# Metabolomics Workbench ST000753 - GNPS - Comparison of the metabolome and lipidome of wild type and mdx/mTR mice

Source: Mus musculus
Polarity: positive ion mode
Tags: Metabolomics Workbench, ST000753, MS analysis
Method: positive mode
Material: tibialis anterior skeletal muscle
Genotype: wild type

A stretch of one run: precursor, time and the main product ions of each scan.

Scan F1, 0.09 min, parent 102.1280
MZ | intensity
60.045 | 100
60.081 | 16
102.125 | 59

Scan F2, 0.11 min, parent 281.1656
MZ | intensity
123.033 | 3
149.022 | 56
150.026 | 77
151.027 | 100
205.087 | 4
206.090 | 8
207.091 | 18
281.166 | 36

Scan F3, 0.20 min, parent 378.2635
MZ | intensity
83.083 | 7
88.109 | 5
100.109 | 100
214.945 | 4
218.046 | 3
255.974 | 14
256.955 | 21
257.960 | 24
261.038 | 3
262.040 | 9
279.078 | 3
317.975 | 4
325.220 | 6
343.173 | 3
343.213 | 10
343.291 | 3
361.192 | 9
361.287 | 6

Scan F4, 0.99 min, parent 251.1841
MZ | intensity
59.051 | 8
117.092 | 4
121.029 | 9
149.023 | 100
149.059 | 8
177.053 | 25
205.084 | 5
205.122 | 7
209.959 | 3
216.135 | 3
233.121 | 11
233.190 | 4
251.181 | 74

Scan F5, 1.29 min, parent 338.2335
MZ | intensity
59.062 | 100
60.065 | 18
60.083 | 16
149.022 | 4
280.094 | 4

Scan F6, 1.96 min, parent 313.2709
MZ | intensity
59.063 | 3
91.054 | 85
149.022 | 100
205.085 | 35
239.069 | 4
313.268 | 7

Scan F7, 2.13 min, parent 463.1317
MZ | intensity
167.053 | 6
207.033 | 36
223.063 | 62
241.073 | 6
265.014 | 6
266.997 | 13
281.052 | 100
297.082 | 43
340.853 | 11
341.024 | 7
342.019 | 8
355.069 | 35
371.103 | 41
380.962 | 5
401.024 | 8
402.975 | 11
445.124 | 10
446.117 | 11

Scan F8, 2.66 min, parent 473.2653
MZ | intensity
59.062 | 12
88.112 | 2
195.062 | 2
301.142 | 5
413.266 | 2
415.277 | 1
454.934 | 1
456.342 | 1
473.263 | 100

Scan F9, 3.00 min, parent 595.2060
MZ | intensity
59.063 | 20
301.143 | 1
317.114 | 10
317.188 | 1
532.851 | 1
535.117 | 1
535.174 | 1
535.195 | 1
595.201 | 100

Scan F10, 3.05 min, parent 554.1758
MZ | intensity
207.031 | 6
223.063 | 22
266.999 | 14
281.051 | 17
297.081 | 5
355.070 | 56
371.100 | 100
519.139 | 5
537.148 | 11
554.176 | 31

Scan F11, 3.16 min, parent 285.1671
MZ | intensity
59.063 | 3
100.038 | 4
141.070 | 2
142.085 | 14
155.031 | 17
165.001 | 4
173.039 | 3
181.014 | 12
184.092 | 5
197.080 | 2
201.121 | 4
211.090 | 3
229.101 | 9
243.124 | 2
243.170 | 4
267.191 | 2
268.197 | 2
285.168 | 100

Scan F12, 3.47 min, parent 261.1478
MZ | intensity
88.108 | 5
98.975 | 100
99.980 | 22
124.082 | 6
140.001 | 26
140.011 | 11
141.005 | 12
158.997 | 24
159.026 | 12
160.002 | 62
160.040 | 29
201.026 | 16
201.064 | 32
219.108 | 5
226.142 | 14
244.152 | 12
261.151 | 34

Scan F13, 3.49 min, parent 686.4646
MZ | intensity
149.022 | 25
167.032 | 5
205.085 | 7
261.149 | 3
279.158 | 29
391.283 | 100
408.310 | 4
686.461 | 7

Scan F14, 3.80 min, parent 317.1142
MZ | intensity
59.062 | 3
88.113 | 1
98.975 | 2
102.090 | 1
128.951 | 3
196.947 | 1
210.992 | 1
216.962 | 1
246.216 | 1
256.964 | 24
258.246 | 3
282.243 | 2
298.884 | 2
298.941 | 3
300.155 | 1
300.182 | 1
300.266 | 3
317.114 | 100

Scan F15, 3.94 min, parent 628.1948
MZ | intensity
207.031 | 4
223.062 | 22
241.073 | 3
266.998 | 13
281.051 | 15
297.082 | 7
341.017 | 14
355.069 | 80
371.100 | 100
429.089 | 15
445.119 | 28
593.157 | 8
611.166 | 7
628.192 | 84

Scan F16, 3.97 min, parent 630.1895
MZ | intensity
223.064 | 15
225.060 | 7
266.999 | 8
268.997 | 7
281.051 | 9
341.016 | 7
343.015 | 11
355.069 | 30
356.070 | 22
357.068 | 51
371.100 | 32
372.099 | 21
373.099 | 63
431.086 | 12
447.120 | 22
595.163 | 14
613.173 | 7
630.192 | 100

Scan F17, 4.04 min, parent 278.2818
MZ | intensity
98.976 | 25
121.030 | 3
149.023 | 100
158.012 | 67
205.085 | 39
218.037 | 3
218.068 | 6
237.084 | 7
243.123 | 12
260.165 | 3
261.244 | 13

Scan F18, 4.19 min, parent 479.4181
MZ | intensity
88.113 | 100
89.116 | 23

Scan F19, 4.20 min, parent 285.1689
MZ | intensity
59.062 | 5
95.091 | 4
100.037 | 3
142.087 | 12
155.033 | 21
165.000 | 4
181.014 | 15
184.097 | 5
201.119 | 6
201.149 | 4
225.050 | 2
225.115 | 3
226.996 | 3
229.103 | 9
243.172 | 4
267.195 | 4
268.131 | 5
285.170 | 100

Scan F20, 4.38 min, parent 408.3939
MZ | intensity
71.087 | 3
113.132 | 4
149.023 | 100
167.034 | 16
261.149 | 4
279.159 | 12
391.284 | 76
408.394 | 3

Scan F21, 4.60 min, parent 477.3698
MZ | intensity
59.063 | 38
149.024 | 2
415.013 | 1
460.284 | 4
477.369 | 100

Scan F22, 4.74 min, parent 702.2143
MZ | intensity
207.031 | 2
223.063 | 11
266.998 | 7
281.051 | 12
297.081 | 8
315.093 | 3
341.016 | 22
355.069 | 47
371.101 | 49
429.088 | 36
445.118 | 38
463.131 | 2
519.137 | 3
651.145 | 2
667.174 | 12
685.185 | 3
702.213 | 100

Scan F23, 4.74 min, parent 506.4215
MZ | intensity
88.072 | 4
88.113 | 87
157.113 | 7
377.181 | 9
433.240 | 3
453.197 | 4
489.309 | 34
489.344 | 8
506.428 | 100

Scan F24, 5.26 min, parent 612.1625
MZ | intensity
207.032 | 11
223.062 | 26
266.997 | 5
281.050 | 97
297.082 | 70
299.061 | 10
355.069 | 84
371.102 | 7
373.078 | 8
487.067 | 3
595.138 | 32
612.161 | 100

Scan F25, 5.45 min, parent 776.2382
MZ | intensity
207.032 | 1
223.063 | 4
266.999 | 3
281.051 | 11
297.081 | 4
341.018 | 9
355.069 | 27
371.100 | 31
389.112 | 2
415.036 | 2
429.088 | 15
445.120 | 16
503.109 | 11
519.138 | 4
741.194 | 12
776.231 | 100

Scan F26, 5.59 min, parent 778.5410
MZ | intensity
184.073 | 11
281.051 | 1
341.019 | 1
355.070 | 2
356.067 | 1
357.065 | 2
371.098 | 2
372.102 | 2
373.098 | 2
429.089 | 1
430.087 | 1
431.089 | 2
445.116 | 1
447.115 | 1
505.109 | 1
743.199 | 2
743.620 | 1
778.533 | 100

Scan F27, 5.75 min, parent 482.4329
MZ | intensity
59.062 | 19
88.111 | 3
89.118 | 1
193.083 | 1
195.099 | 1
212.128 | 4
283.181 | 1
414.268 | 1
441.295 | 19
441.329 | 1
464.246 | 1
464.270 | 2
464.377 | 1
464.396 | 1
465.366 | 4
465.387 | 5
465.433 | 2
482.431 | 100

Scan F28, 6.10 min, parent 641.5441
MZ | intensity
59.062 | 10
88.112 | 1
211.131 | 1
251.130 | 1
301.141 | 2
413.260 | 1
413.274 | 1
581.150 | 1
581.282 | 1
581.336 | 1
581.783 | 1
623.455 | 1
624.468 | 1
624.493 | 1
624.523 | 1
639.515 | 2
641.545 | 100

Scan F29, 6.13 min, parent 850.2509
MZ | intensity
221.084 | 1
223.062 | 3
266.998 | 2
281.050 | 7
297.082 | 3
341.017 | 8
355.070 | 32
371.101 | 28
415.037 | 1
429.088 | 13
445.119 | 18
463.129 | 1
503.107 | 5
519.138 | 3
577.126 | 3
593.158 | 1
815.214 | 16
850.251 | 100

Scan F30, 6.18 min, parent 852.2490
MZ | intensity
223.063 | 2
281.048 | 3
341.021 | 3
355.070 | 11
356.072 | 6
357.069 | 7
371.103 | 9
372.107 | 5
373.099 | 7
429.090 | 3
430.094 | 2
431.087 | 3
445.120 | 4
446.122 | 3
447.117 | 5
505.109 | 2
817.209 | 12
852.248 | 100

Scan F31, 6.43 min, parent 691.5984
MZ | intensity
301.139 | 32
413.265 | 100
691.596 | 24

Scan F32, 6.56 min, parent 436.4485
MZ | intensity
149.023 | 7
167.034 | 1
261.043 | 1
275.160 | 1
279.159 | 1
354.372 | 27
377.125 | 5
391.285 | 8
395.096 | 1
419.313 | 5
436.452 | 100

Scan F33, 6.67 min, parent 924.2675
MZ | intensity
221.084 | 1
223.063 | 1
266.998 | 1
281.050 | 4
297.082 | 2
341.018 | 5
355.070 | 20
371.101 | 22
415.038 | 1
429.089 | 18
445.119 | 15
503.108 | 3
519.140 | 3
577.129 | 1
651.145 | 1
873.200 | 1
889.230 | 14
924.270 | 100

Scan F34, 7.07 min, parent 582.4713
MZ | intensity
165.090 | 41
181.046 | 3
193.086 | 14
211.096 | 25
282.282 | 2
301.141 | 4
302.147 | 4
303.155 | 2
311.258 | 2
452.347 | 3
453.351 | 5
463.378 | 65
537.531 | 4
547.479 | 6
565.434 | 3
565.477 | 6
582.472 | 100

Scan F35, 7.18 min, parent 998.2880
MZ | intensity
221.082 | 1
223.063 | 1
266.998 | 1
281.051 | 4
297.083 | 1
341.017 | 4
355.070 | 13
371.101 | 16
415.034 | 1
429.088 | 11
445.120 | 11
503.106 | 6
519.135 | 2
593.155 | 1
725.165 | 1
947.218 | 1
963.248 | 13
998.289 | 100

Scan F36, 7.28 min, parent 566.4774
MZ | intensity
57.072 | 5
149.094 | 4
167.107 | 5
177.090 | 4
195.101 | 27
213.110 | 4
419.383 | 5
447.387 | 6
465.393 | 100
505.458 | 12
531.465 | 5
549.451 | 42
566.475 | 86

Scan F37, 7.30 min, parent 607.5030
MZ | intensity
59.064 | 12
217.150 | 1
224.051 | 1
279.113 | 2
281.110 | 1
298.119 | 1
413.272 | 1
495.256 | 4
534.415 | 3
547.249 | 2
551.260 | 2
551.319 | 2
589.440 | 1
589.464 | 1
589.498 | 1
590.464 | 2
590.488 | 6
607.499 | 100

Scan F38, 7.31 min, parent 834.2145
MZ | intensity
184.075 | 1
207.031 | 1
223.063 | 2
266.998 | 1
281.051 | 4
297.086 | 2
299.058 | 1
341.017 | 5
355.068 | 20
371.100 | 21
429.087 | 9
445.120 | 12
447.096 | 2
503.099 | 1
831.539 | 1
834.220 | 100

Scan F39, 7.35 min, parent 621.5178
MZ | intensity
59.062 | 13
334.206 | 1
413.261 | 1
525.207 | 1
526.214 | 8
538.260 | 4
556.271 | 4
561.190 | 1
561.271 | 1
561.344 | 1
586.318 | 1
591.365 | 1
604.407 | 1
604.492 | 17
621.517 | 100

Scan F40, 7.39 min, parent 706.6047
MZ | intensity
59.063 | 3
184.073 | 7
283.266 | 1
413.271 | 4
629.521 | 2
629.540 | 4
644.912 | 1
645.489 | 2
647.548 | 2
648.559 | 12
670.732 | 2
671.385 | 2
671.417 | 2
689.420 | 1
689.479 | 1
689.495 | 2
689.542 | 4
706.610 | 100

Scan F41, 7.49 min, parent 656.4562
MZ | intensity
252.989 | 10
281.012 | 12
309.046 | 53
337.081 | 11
439.359 | 4
509.467 | 12
523.477 | 9
549.279 | 10
579.328 | 10
579.354 | 15
591.337 | 4
591.372 | 100
621.414 | 58
639.304 | 6
639.406 | 11
639.439 | 26
639.519 | 22
656.462 | 78

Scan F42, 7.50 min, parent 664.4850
MZ | intensity
439.203 | 7
440.205 | 12
495.266 | 22
496.269 | 46
551.328 | 19
552.331 | 62
607.390 | 13
608.394 | 100

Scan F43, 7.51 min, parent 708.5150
MZ | intensity
495.263 | 6
551.327 | 9
607.391 | 18
663.452 | 41
708.511 | 100

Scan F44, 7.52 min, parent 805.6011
MZ | intensity
143.118 | 14
143.153 | 100
413.266 | 5
414.268 | 7
415.274 | 4
745.458 | 7

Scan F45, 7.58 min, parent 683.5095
MZ | intensity
497.269 | 8
498.272 | 7
553.329 | 8
554.337 | 13
609.393 | 8
610.399 | 23
665.456 | 4
666.462 | 100

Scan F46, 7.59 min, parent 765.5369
MZ | intensity
102.128 | 100
103.087 | 4
103.131 | 17
496.270 | 4
551.327 | 5
552.331 | 8
607.389 | 7
608.393 | 17
663.451 | 17
664.455 | 70
763.130 | 5

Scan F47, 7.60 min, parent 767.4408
MZ | intensity
102.127 | 7
103.131 | 3
664.453 | 4
666.464 | 4
685.431 | 100
767.436 | 65

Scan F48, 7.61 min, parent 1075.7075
MZ | intensity
413.265 | 14
685.433 | 88
1075.711 | 100

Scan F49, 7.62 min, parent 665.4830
MZ | intensity
384.143 | 3
439.201 | 4
440.206 | 13
441.209 | 11
495.265 | 8
496.268 | 41
497.271 | 53
551.327 | 3
552.330 | 34
553.334 | 66
608.389 | 24
609.396 | 100

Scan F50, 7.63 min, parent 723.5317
MZ | intensity
59.063 | 3
495.264 | 11
551.328 | 18
607.390 | 28
663.452 | 100
664.457 | 4

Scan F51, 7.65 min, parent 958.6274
MZ | intensity
607.391 | 11
663.450 | 100
680.481 | 29
958.633 | 10

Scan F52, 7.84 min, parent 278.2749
MZ | intensity
98.977 | 15
115.077 | 5
121.035 | 4
149.022 | 100
158.011 | 46
158.026 | 8
159.026 | 3
205.085 | 42
218.068 | 13
243.124 | 10
243.157 | 7
261.130 | 3
261.155 | 3
261.237 | 13

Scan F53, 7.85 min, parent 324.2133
MZ | intensity
86.099 | 4
88.115 | 1
113.062 | 1
149.023 | 22
205.088 | 16
222.162 | 3
241.157 | 1
242.250 | 3
279.159 | 37
279.184 | 2
289.164 | 6
289.178 | 4
307.170 | 3
307.193 | 5
307.239 | 2
307.266 | 3
324.217 | 100

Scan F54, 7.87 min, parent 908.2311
MZ | intensity
223.062 | 1
281.052 | 2
297.083 | 2
341.014 | 5
355.067 | 13
371.102 | 18
415.037 | 1
429.087 | 6
445.121 | 11
503.124 | 1
531.047 | 1
783.312 | 4
801.134 | 1
801.180 | 1
813.353 | 6
846.411 | 1
873.456 | 2
908.237 | 100

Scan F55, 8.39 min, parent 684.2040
MZ | intensity
147.065 | 1
207.035 | 2
221.084 | 3
267.001 | 1
281.051 | 2
295.102 | 1
341.017 | 12
355.067 | 8
400.988 | 1
429.090 | 21
489.054 | 1
563.083 | 1
624.148 | 1
667.472 | 1
684.202 | 100

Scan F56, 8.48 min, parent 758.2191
MZ | intensity
147.065 | 1
207.031 | 1
221.084 | 3
266.998 | 1
281.051 | 14
295.103 | 1
326.966 | 1
341.017 | 6
355.070 | 5
415.037 | 4
429.087 | 8
503.106 | 13
741.194 | 1
758.221 | 100

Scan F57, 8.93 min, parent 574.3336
MZ | intensity
149.022 | 41
205.086 | 35
279.159 | 100
296.184 | 5
574.327 | 5

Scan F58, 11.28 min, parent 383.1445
MZ | intensity
301.141 | 100
383.143 | 11

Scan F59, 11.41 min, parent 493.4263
MZ | intensity
102.128 | 100
103.131 | 27

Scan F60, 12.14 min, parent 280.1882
MZ | intensity
121.028 | 4
122.031 | 3
149.023 | 100
150.026 | 100
205.085 | 7
206.089 | 18

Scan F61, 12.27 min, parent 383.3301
MZ | intensity
301.141 | 98
383.330 | 100
